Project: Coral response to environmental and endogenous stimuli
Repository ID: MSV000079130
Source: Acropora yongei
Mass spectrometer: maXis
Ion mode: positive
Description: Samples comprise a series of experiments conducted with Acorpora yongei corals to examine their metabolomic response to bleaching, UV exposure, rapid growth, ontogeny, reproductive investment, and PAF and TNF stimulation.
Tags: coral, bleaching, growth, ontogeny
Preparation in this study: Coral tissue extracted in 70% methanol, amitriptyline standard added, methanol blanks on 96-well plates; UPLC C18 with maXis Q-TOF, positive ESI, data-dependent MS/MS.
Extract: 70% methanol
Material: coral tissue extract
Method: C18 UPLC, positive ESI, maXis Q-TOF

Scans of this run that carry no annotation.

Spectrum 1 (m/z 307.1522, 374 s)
104.108 59
112.992 79
118.924 19
125.000 36
130.026 32
136.933 21
139.027 25
154.939 20
158.049 17
162.946 30
180.956 19
184.072 100
192.957 17
198.966 19
200.080 15
210.966 23
226.014 15
228.976 15

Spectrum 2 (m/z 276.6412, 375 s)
104.108 66
112.991 84
131.004 31
139.033 34
154.944 29
158.036 37
162.947 32
167.102 28
168.073 29
180.961 34
184.074 100
185.082 37
210.967 30
212.995 33
222.024 29
226.009 38
240.094 53
268.141 31

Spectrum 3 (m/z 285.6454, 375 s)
104.108 54
112.016 18
112.992 62
124.125 12
125.004 11
158.037 11
167.050 11
180.955 20
184.071 100
192.959 11
208.007 21
210.967 17
228.975 12
240.029 17
247.089 11
254.994 14
256.130 11
268.210 12

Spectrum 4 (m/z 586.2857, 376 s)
104.107 42
111.117 6
146.980 9
178.994 6
203.004 6
290.010 7
318.236 18
319.254 9
323.230 7
347.688 7
419.288 6
453.269 6
459.248 100
460.249 16
518.325 28
519.326 16
520.328 6
542.252 8

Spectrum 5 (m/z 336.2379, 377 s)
104.106 15
109.048 17
112.990 15
118.919 17
123.007 19
125.026 18
136.931 16
166.059 15
168.946 15
171.118 19
184.074 17
198.961 16
215.914 14
216.986 19
220.129 100
224.180 14
235.094 15
267.135 15

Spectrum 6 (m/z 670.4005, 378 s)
125.001 5
184.073 100
185.079 14
482.353 6
652.420 5
653.429 6

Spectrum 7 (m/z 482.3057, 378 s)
104.107 20
130.025 11
131.082 11
150.090 13
184.073 19
196.122 12
237.045 11
245.035 14
259.073 10
280.145 12
281.299 11
310.311 100
311.314 23
313.280 11
404.238 13
459.186 13
463.281 15
467.316 12

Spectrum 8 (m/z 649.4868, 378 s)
165.113 29
184.075 14
191.920 9
194.121 13
220.128 30
249.180 9
259.085 9
318.239 14
319.245 13
334.217 8
336.250 100
337.253 11
338.261 8
353.228 10
396.145 8
477.799 10
482.316 8
646.420 14

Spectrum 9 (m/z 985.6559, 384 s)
104.106 18
226.013 7
271.183 7
391.179 7
439.309 8
453.274 8
482.355 17
493.241 7
504.340 100
504.808 7
505.348 33
506.348 13
528.300 9
534.236 7
585.460 9
943.595 7
962.469 9
983.188 8

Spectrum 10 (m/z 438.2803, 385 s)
104.108 5
109.100 6
139.114 6
155.009 9
184.073 9
193.098 5
198.248 6
213.043 5
223.144 5
249.170 5
266.281 100
267.283 11
269.890 5
284.292 18
285.297 10
342.345 5
364.263 9
435.492 6

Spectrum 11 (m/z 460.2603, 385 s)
135.115 33
141.133 23
158.965 22
165.026 17
176.989 26
184.072 61
192.103 22
196.024 25
211.153 20
237.157 20
343.709 17
368.230 18
396.238 20
417.233 100
418.229 41
430.089 18
442.280 28
457.277 21

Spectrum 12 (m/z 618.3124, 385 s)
138.095 10
146.981 21
157.106 12
184.072 36
210.925 10
303.031 10
309.040 21
318.227 11
351.153 11
435.267 63
436.278 22
437.282 15
441.228 14
459.247 12
474.310 10
516.311 10
559.264 100
560.271 31

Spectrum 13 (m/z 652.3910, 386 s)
99.041 6
104.107 5
123.078 6
135.081 5
153.124 6
155.009 7
184.073 100
185.078 18
245.117 7
318.243 6
353.905 7
437.205 7
450.299 6
481.280 6
482.352 6
484.368 6
591.309 6
609.276 7

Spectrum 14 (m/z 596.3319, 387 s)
168.077 6
184.072 100
185.078 16
186.075 5
189.078 11
190.082 6
221.151 7
229.025 6
253.246 6
258.105 6
298.022 6
300.135 6
310.309 10
328.337 7
472.276 7
482.018 6
500.264 7
594.206 7

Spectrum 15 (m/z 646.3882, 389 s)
104.109 40
132.102 33
191.073 39
201.170 39
318.236 45
393.715 33
461.362 33
463.305 61
470.706 40
504.335 58
517.295 39
539.253 35
587.298 39
588.299 100
590.305 52
600.298 38
624.822 34
644.403 48

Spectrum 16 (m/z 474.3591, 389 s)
145.059 7
160.086 6
175.111 8
177.121 6
184.069 6
188.087 7
194.933 6
213.046 6
213.133 6
220.113 7
235.747 6
236.149 100
237.156 10
243.054 7
341.241 6
373.217 6
429.232 6
456.376 9

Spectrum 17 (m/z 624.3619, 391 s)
104.112 7
184.073 100
185.078 18
230.105 10
243.138 7
248.144 10
283.134 8
293.208 7
314.029 7
315.187 7
318.240 13
327.202 9
356.902 9
384.139 7
446.746 7
480.294 9
525.218 7
581.405 7

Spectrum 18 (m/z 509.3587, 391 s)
104.108 100
116.071 11
125.002 12
169.052 10
184.072 78
185.074 16
209.074 10
228.997 10
237.059 10
269.113 12
327.310 11
386.233 19
389.160 10
433.276 17
434.225 15
451.214 12
490.360 14
507.245 9

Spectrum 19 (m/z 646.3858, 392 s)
104.106 24
178.105 8
184.072 7
198.980 8
240.100 7
279.692 9
288.930 7
316.180 8
345.006 7
351.024 8
360.880 9
362.670 8
526.321 13
587.340 9
601.290 8
602.335 8
609.413 8
644.403 100

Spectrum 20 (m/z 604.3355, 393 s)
123.043 4
132.103 6
146.982 11
184.072 9
351.164 5
420.259 5
421.289 17
422.296 7
445.267 7
446.270 4
504.354 6
543.272 5
545.284 100
546.285 31
546.355 4
547.296 4
548.290 5

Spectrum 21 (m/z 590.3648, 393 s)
104.107 100
129.988 27
132.099 47
184.077 42
275.157 27
350.052 29
370.869 27
393.175 27
396.156 28
410.714 33
426.277 36
432.765 28
434.199 31
459.305 27
479.161 36
531.291 53
547.172 28
574.396 34

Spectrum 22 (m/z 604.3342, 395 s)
104.111 10
122.067 10
146.981 30
195.103 11
228.099 10
287.036 11
343.231 10
378.230 10
401.191 10
419.271 13
421.293 36
422.296 14
429.316 11
445.261 15
543.354 12
545.285 100
545.578 11
546.288 44

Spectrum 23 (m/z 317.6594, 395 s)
104.107 90
143.093 44
162.944 60
170.999 100
184.073 79
189.007 57
210.963 52
222.079 49
228.977 41
234.107 41
240.123 42
241.132 44
261.157 46
270.172 41
273.013 41
291.273 44
294.990 42
296.063 63

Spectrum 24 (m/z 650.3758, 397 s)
184.073 100
185.075 13

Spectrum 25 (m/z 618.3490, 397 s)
132.107 9
146.987 15
217.119 9
319.251 9
320.255 38
321.254 19
330.911 11
331.182 9
435.306 29
436.312 10
480.317 10
557.284 10
558.257 11
559.305 100
560.210 9
560.304 88
574.345 10
616.402 14

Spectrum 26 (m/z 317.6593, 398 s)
104.105 85
112.992 86
125.022 67
135.114 68
141.070 100
149.097 71
163.153 92
169.014 88
170.999 68
184.072 89
209.103 67
247.096 71
248.139 69
254.994 88
261.162 75
263.114 85
294.034 97
312.012 79

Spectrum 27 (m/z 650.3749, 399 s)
104.108 5
184.073 100
185.076 6
186.079 4
240.125 5
340.287 5
350.141 5
357.158 5
364.082 7
364.147 5
365.218 5
421.267 5
429.068 5
438.356 5
468.377 4
487.258 5
555.790 5
648.411 7

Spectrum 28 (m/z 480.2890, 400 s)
97.102 6
104.108 18
135.120 5
142.022 5
184.069 7
227.149 5
265.250 13
283.266 6
285.278 6
308.292 27
309.294 7
310.313 5
339.290 100
340.293 24
341.304 54
342.305 19
478.355 4

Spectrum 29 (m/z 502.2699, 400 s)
120.965 16
136.933 8
147.989 8
159.076 7
184.082 10
195.001 21
313.257 10
339.284 36
340.291 18
341.305 28
379.282 8
441.237 17
442.240 14
445.268 27
446.270 24
459.246 100
460.247 21
461.254 14

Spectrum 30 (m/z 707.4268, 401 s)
124.047 12
125.000 9
147.112 11
151.030 10
184.072 100
185.079 16
212.124 10
238.082 9
249.101 10
329.110 11
341.316 11
482.372 13
491.295 10
576.387 11
591.313 10
611.631 11
641.161 10
650.289 13

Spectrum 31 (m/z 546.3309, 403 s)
104.108 8
146.982 100
184.072 12
193.197 8
204.040 10
207.996 8
228.200 7
257.185 8
285.281 10
340.283 8
341.303 45
342.310 8
460.291 8
485.271 8
486.336 7
487.278 52
488.280 18
489.289 11

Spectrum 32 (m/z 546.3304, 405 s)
135.116 24
146.980 50
232.007 20
257.188 31
271.164 25
283.073 21
311.069 24
316.966 22
319.136 54
341.303 56
348.950 21
424.901 20
430.135 20
439.206 20
485.274 42
487.281 87
529.340 20
546.337 100

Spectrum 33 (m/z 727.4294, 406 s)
74.091 27
184.074 100
301.140 24
325.060 25
333.205 32
337.180 26
341.308 30
350.904 31
363.250 24
372.176 28
373.210 27
436.690 32
458.196 27
544.878 25
594.263 25
667.260 28
725.411 37
725.472 28

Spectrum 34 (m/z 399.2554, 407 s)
104.105 71
147.121 88
161.131 100
184.070 86
187.060 74
193.957 71
195.064 83
211.154 72
224.052 100
224.145 71
227.194 71
241.268 72
245.194 81
245.939 71
284.237 77
341.244 96
351.140 75
353.198 75

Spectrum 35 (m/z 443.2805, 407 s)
104.109 65
106.076 39
109.098 48
137.129 40
139.072 39
161.132 43
201.038 39
207.093 39
211.151 51
215.146 41
219.135 41
233.128 40
250.171 54
257.185 42
269.186 100
279.173 57
316.113 39
366.273 39

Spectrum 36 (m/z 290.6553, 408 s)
107.082 19
109.102 48
112.991 84
125.000 21
125.098 19
131.007 22
134.035 21
158.041 22
164.008 20
181.026 19
184.074 100
192.966 21
199.121 21
211.082 20
227.200 49
240.040 23
241.073 24
282.164 27

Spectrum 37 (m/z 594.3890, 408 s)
104.106 12
169.089 7
174.954 8
184.073 100
203.058 6
270.051 8
318.680 7
319.213 7
362.345 7
376.324 8
413.866 7
431.268 7
443.396 7
459.224 8
465.235 14
482.356 7
505.232 12
574.312 7

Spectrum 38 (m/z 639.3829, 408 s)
104.107 67
145.100 19
180.098 19
184.074 100
185.075 21
186.075 20
218.111 22
241.116 21
253.189 19
344.105 20
354.122 19
371.061 21
457.384 20
465.231 28
531.261 21
532.790 27
546.355 30
636.416 28

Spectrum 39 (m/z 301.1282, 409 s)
104.106 79
112.990 97
118.921 24
124.999 42
131.000 21
136.932 41
138.929 15
162.946 53
166.062 16
172.950 27
180.955 22
184.073 100
194.992 15
210.970 21
228.976 26
242.061 15
244.024 22
259.158 15

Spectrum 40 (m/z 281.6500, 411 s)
104.106 100
105.113 34
112.989 41
130.025 24
130.068 22
131.003 22
137.095 22
149.023 45
150.023 41
162.946 28
184.071 86
194.951 26
198.966 22
222.991 26
228.977 42
235.168 29
238.153 28
265.208 22

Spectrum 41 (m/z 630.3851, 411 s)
109.067 19
132.101 20
146.981 43
184.075 45
261.111 19
274.063 19
334.247 19
403.691 18
445.329 19
446.340 33
447.342 65
487.271 20
488.288 19
569.321 57
570.326 41
571.339 100
572.339 38
627.368 19

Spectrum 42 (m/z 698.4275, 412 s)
104.109 33
171.997 15
184.074 100
223.181 12
232.894 14
256.134 14
320.072 12
341.298 12
399.261 13
486.592 12
495.381 15
510.390 15
546.362 15
571.354 26
639.320 13
654.282 12
661.361 13
680.458 15

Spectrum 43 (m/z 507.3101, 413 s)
104.106 100
142.055 60
152.101 53
164.991 64
168.084 95
181.025 53
227.200 95
228.194 53
277.155 63
341.311 69
374.943 61
409.287 70
421.222 54
446.276 72
462.279 81
465.309 54
475.790 60
505.350 53

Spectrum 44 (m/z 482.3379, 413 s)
104.107 100
105.115 22
124.999 21
131.084 32
143.029 19
153.047 17
165.089 21
184.072 37
189.131 18
205.116 18
237.039 18
261.158 20
329.110 18
341.290 20
342.326 18
360.140 22
479.309 29
482.343 31

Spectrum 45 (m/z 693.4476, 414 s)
109.104 9
121.071 9
146.986 12
149.059 11
184.073 100
185.074 15
221.152 9
263.114 9
270.981 9
287.100 9
298.130 9
337.280 11
424.887 9
451.196 9
483.747 10
515.112 9
538.198 9
584.496 10

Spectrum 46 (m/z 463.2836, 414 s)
147.085 44
184.072 100
186.085 47
198.070 46
203.143 40
215.083 46
218.196 41
233.085 47
233.949 43
242.153 43
246.989 41
247.065 45
296.010 51
314.111 54
347.069 42
367.680 57
402.165 40
419.293 44

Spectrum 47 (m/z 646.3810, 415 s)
104.107 7
125.000 7
155.076 10
169.998 8
184.073 100
227.021 9
255.096 9
288.924 7
289.056 8
289.215 9
297.227 7
440.100 7
444.181 8
489.855 8
526.338 10
532.405 8
574.388 10
644.420 12

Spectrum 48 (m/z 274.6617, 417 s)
104.106 100
112.990 58
124.999 18
130.022 20
131.001 31
136.933 37
162.944 36
184.071 60
185.078 16
192.958 51
198.961 21
210.966 52
226.014 23
228.978 18
232.024 12
240.028 21
244.023 15
254.988 14

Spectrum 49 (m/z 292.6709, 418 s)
104.105 100
112.991 28
131.001 19
136.930 41
154.938 21
180.952 21
184.073 50
192.958 69
193.950 18
198.961 39
208.005 25
210.966 40
228.976 45
236.980 56
244.025 41
254.786 17
254.993 18
284.178 18

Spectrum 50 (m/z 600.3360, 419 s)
104.107 44
105.112 9
160.058 8
175.072 8
191.071 8
191.104 8
241.181 8
288.027 8
340.661 9
397.126 8
451.251 20
453.290 8
473.300 100
474.302 23
475.309 12
532.229 8
532.376 63
533.373 17

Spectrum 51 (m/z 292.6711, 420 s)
104.107 46
118.920 32
131.005 21
136.930 71
152.851 24
154.944 27
162.951 26
180.960 22
190.115 23
192.956 100
198.965 25
210.968 77
215.179 19
228.977 71
230.999 19
236.984 31
239.937 19
247.168 22

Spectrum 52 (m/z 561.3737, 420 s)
104.105 91
143.058 67
165.053 58
178.999 54
184.076 100
210.964 52
220.936 91
243.139 52
262.185 62
313.131 53
333.130 53
352.148 52
355.127 54
368.142 69
399.161 58
501.306 63
505.262 53
513.293 51

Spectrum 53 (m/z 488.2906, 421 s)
109.064 8
155.084 8
176.992 67
195.002 20
263.133 9
309.188 9
344.703 8
355.141 9
365.298 10
397.313 8
418.034 7
427.258 15
434.170 8
442.296 8
445.268 100
446.273 27
447.271 14
486.325 9

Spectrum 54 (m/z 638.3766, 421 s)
132.100 4
151.116 4
157.062 4
184.072 100
185.075 8
195.003 4
243.166 4
245.069 5
249.145 4
348.103 5
455.329 5
456.365 6
466.313 4
473.375 4
481.380 4
620.433 4

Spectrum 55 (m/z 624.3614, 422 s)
104.105 15
125.001 11
128.064 12
184.071 100
202.106 17
220.939 13
253.135 13
293.170 19
297.136 12
307.165 11
333.169 12
379.926 11
391.046 14
420.654 12
443.274 11
479.291 13
498.214 11
622.403 11

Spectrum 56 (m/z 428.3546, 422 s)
121.099 75
126.979 51
129.075 49
133.101 80
144.098 100
145.103 58
148.119 91
158.963 54
159.116 58
171.120 55
189.087 54
199.144 50
215.199 51
227.056 56
261.171 59
269.276 49
289.187 49
369.301 69

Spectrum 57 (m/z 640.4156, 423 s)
176.994 25
184.071 100
198.072 28
216.094 50
216.117 52
239.142 32
252.157 29
254.956 24
341.301 56
384.299 26
392.693 25
394.011 24
443.327 25
475.313 27
481.350 33
495.304 24
535.264 27
581.323 39

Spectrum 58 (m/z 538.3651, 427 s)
104.110 50
111.119 11
116.075 9
184.074 100
199.032 10
224.015 9
227.141 9
237.119 9
256.013 9
285.141 12
341.302 9
355.323 12
437.267 62
438.272 31
455.288 10
469.355 10
477.291 9
520.372 12

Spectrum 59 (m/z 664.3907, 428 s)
125.069 11
143.089 8
184.073 100
221.149 8
244.121 10
270.324 10
305.140 9
312.333 13
322.241 9
399.198 10
411.300 9
426.678 8
453.310 12
454.288 10
473.311 13
483.364 32
513.213 9
661.447 9

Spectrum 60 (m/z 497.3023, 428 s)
97.102 19
145.100 15
149.129 17
151.145 15
172.099 16
184.068 24
201.081 15
214.966 22
259.114 15
297.096 15
321.258 15
343.249 15
430.244 17
436.288 16
437.265 100
438.269 48
454.293 16
494.291 15

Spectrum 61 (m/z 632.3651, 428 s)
158.971 11
165.108 10
184.073 93
238.107 10
347.224 11
427.178 10
427.232 11
435.245 11
441.287 11
447.306 10
449.323 26
465.198 10
571.298 15
571.348 15
572.300 18
573.316 100
574.323 38
630.449 23

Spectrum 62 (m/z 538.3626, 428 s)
97.068 6
101.055 5
104.107 6
125.000 7
139.080 6
146.090 5
184.073 39
222.940 5
284.184 5
285.145 11
292.677 6
355.123 6
419.262 5
437.268 100
438.267 40
455.276 5
469.300 7
479.267 6

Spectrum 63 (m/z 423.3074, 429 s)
95.088 22
109.100 22
121.103 43
131.046 20
133.106 25
135.113 20
149.131 24
157.102 100
200.015 22
211.150 20
217.133 24
222.135 21
223.146 34
237.996 21
249.183 26
310.193 20
359.276 23
363.269 80

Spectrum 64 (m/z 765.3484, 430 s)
184.076 25
283.019 80
284.020 17
288.916 17
289.147 15
407.191 13
443.242 14
481.321 15
483.363 14
499.126 13
505.347 100
506.358 27
507.357 16
523.348 20
524.358 30
599.797 11
603.329 12
762.473 15

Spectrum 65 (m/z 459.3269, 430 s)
119.084 17
132.104 12
145.098 15
149.128 17
151.073 12
175.115 12
184.075 19
187.146 14
189.128 12
190.966 12
199.118 12
344.278 13
346.708 13
381.274 33
381.339 15
399.289 100
400.287 18
401.295 15

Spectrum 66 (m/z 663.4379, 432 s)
104.111 7
125.003 6
158.081 6
181.049 6
184.072 100
206.018 7
206.052 7
214.134 6
226.103 6
352.252 8
359.230 7
411.726 7
479.332 6
587.423 6
616.325 6
646.346 6
660.463 8
661.412 17

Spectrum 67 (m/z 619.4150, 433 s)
152.074 32
163.148 30
183.204 31
184.072 100
196.097 51
201.129 33
206.010 27
226.952 49
276.063 45
311.253 27
429.374 27
453.333 27
457.202 27
459.242 38
507.251 29
559.328 30
614.397 27
617.394 41

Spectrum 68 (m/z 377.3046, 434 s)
95.085 11
108.092 11
127.008 10
128.063 11
141.072 11
142.078 25
155.106 11
157.101 100
158.101 10
159.115 24
184.948 11
185.132 10
191.003 10
199.149 13
210.131 10
222.121 10
237.168 10
249.058 11

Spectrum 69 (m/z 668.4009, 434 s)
130.045 12
184.072 82
242.106 14
264.155 13
341.298 29
413.061 12
457.776 14
483.378 33
484.368 17
485.360 43
486.362 37
511.302 12
609.352 100
610.354 27
647.417 12
665.443 16
665.487 15
666.462 12

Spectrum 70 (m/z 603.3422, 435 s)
153.129 45
176.989 50
184.072 50
191.030 58
232.034 56
258.163 46
262.929 49
292.194 48
333.170 56
401.231 46
419.326 46
428.274 46
440.932 46
445.267 100
446.271 62
488.315 55
489.342 54
520.310 66

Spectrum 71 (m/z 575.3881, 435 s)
91.053 41
125.060 39
133.083 33
141.070 34
146.981 34
184.081 47
189.992 41
218.899 37
221.039 34
267.085 47
281.025 34
324.889 42
356.903 34
375.166 45
445.265 37
464.318 45
535.338 40
573.346 100

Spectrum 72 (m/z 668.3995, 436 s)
134.998 19
184.072 100
200.953 23
211.099 20
231.050 18
253.126 22
318.130 23
330.914 18
341.312 20
365.302 22
417.339 21
483.363 32
485.353 45
505.302 19
543.274 24
577.310 20
609.354 75
613.523 22

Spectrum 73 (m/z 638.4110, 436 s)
104.105 8
119.093 8
148.100 10
173.079 12
184.073 100
185.071 16
214.149 7
291.028 10
350.901 10
379.194 9
385.740 11
403.222 11
437.128 8
453.355 12
482.381 10
510.195 8
552.853 11
590.346 9

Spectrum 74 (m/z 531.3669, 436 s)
104.109 37
120.963 25
184.071 25
195.006 39
238.137 37
240.109 26
259.132 28
262.929 25
313.292 32
339.289 100
441.234 38
445.304 25
459.238 60
460.248 34
473.293 90
474.301 36
475.864 29
529.328 37
